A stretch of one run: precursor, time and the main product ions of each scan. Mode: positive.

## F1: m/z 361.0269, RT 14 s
185.042 20
203.053 100

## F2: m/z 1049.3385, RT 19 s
362.097 10
365.106 100
366.110 14
367.111 3
533.155 3

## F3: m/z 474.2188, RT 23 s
86.097 36
87.101 3
127.040 4
132.102 100
133.104 10
145.048 2

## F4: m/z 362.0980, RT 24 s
127.040 10
158.996 9
185.043 24
191.041 13
200.045 10
201.008 7
203.053 100
219.018 8
261.027 12
279.038 10

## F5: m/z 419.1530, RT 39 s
120.082 7
138.065 5
181.071 11
237.029 5
237.087 4
237.123 8
242.100 4
287.106 4
403.106 32
419.152 100

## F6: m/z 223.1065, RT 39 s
103.054 13
120.080 64
121.027 7
137.082 4
138.065 5
149.023 100
150.028 13
163.063 4
181.074 10

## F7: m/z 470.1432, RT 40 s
138.065 7
181.072 100
182.076 9
237.030 7
255.041 10
273.051 31
399.084 10
403.106 6
417.095 52
418.095 6

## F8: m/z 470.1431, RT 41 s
138.066 6
181.072 100
182.073 9
237.031 6
255.039 9
273.051 24
399.082 7
403.109 5
417.095 37
418.096 5

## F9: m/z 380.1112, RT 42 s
110.072 3
138.069 5
181.073 66
182.074 6
203.054 100
204.057 4
221.065 19
237.027 7
255.035 11
273.052 27

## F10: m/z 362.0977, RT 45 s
85.028 8
127.041 10
145.047 7
181.073 33
185.042 23
200.047 5
203.052 100
209.053 5

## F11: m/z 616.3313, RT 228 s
125.990 20
331.955 25
351.959 16
393.970 24
455.990 28
475.997 26
477.988 57
540.006 100
558.015 55

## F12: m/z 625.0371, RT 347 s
393.971 2
455.988 2
475.994 3
477.990 5
540.007 11
558.017 4
622.029 100
623.032 17

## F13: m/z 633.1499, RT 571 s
223.063 9
224.066 6
287.008 6
299.063 7
301.062 5
355.072 9
356.071 7
357.070 21
361.031 6
633.149 100

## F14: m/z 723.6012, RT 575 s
365.107 1
723.601 100

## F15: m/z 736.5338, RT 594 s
554.520 1
736.534 100

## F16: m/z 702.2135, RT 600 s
223.064 47
285.012 29
299.062 55
355.071 100
356.071 35
357.065 22
359.026 48
365.104 22
371.101 21
429.090 21

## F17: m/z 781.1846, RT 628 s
225.048 3
285.021 2
355.071 11
356.072 6
357.072 4
360.029 3
371.101 4
431.089 3
781.186 100

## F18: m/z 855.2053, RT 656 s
223.064 11
299.062 14
355.071 33
356.074 19
357.069 19
359.032 12
360.026 9
365.108 9
431.085 10
855.208 100

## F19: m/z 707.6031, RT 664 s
190.903 1
203.051 1
365.102 1
705.593 2
707.606 100

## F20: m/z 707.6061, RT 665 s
203.053 1
365.105 1
705.589 4
707.606 100

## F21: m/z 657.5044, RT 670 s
237.110 5
365.109 7
657.507 100

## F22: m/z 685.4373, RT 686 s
152.011 5
365.105 7
685.436 100

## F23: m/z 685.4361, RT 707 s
685.436 100

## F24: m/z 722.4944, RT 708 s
495.267 11
496.270 3
551.330 12
552.334 5
607.391 14
608.396 5
663.454 10
664.459 5
685.436 100
686.440 25

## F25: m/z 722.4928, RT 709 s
495.265 9
496.270 3
551.331 11
552.334 4
607.391 13
608.397 6
663.453 8
664.457 6
685.436 100
686.439 23

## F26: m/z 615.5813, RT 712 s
365.104 3
615.580 100

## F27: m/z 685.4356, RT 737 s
215.998 5
295.894 5
685.433 100

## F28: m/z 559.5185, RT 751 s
158.964 5
365.108 17
559.517 100

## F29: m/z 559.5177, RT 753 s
195.968 4
203.052 7
365.106 14
559.516 100

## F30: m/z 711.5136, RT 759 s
90.976 4
327.223 4
365.103 3
643.526 100
644.531 47
645.536 12

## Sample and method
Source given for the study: food metagenome
Acquired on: maXis
This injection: method: C18 RP-UHPLC, positive mode, Bruker maXis Impact; extract: ethanol extraction; beverage category: plant; material: chocolate almond milk, Silk
Data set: GFOP beverage
MassIVE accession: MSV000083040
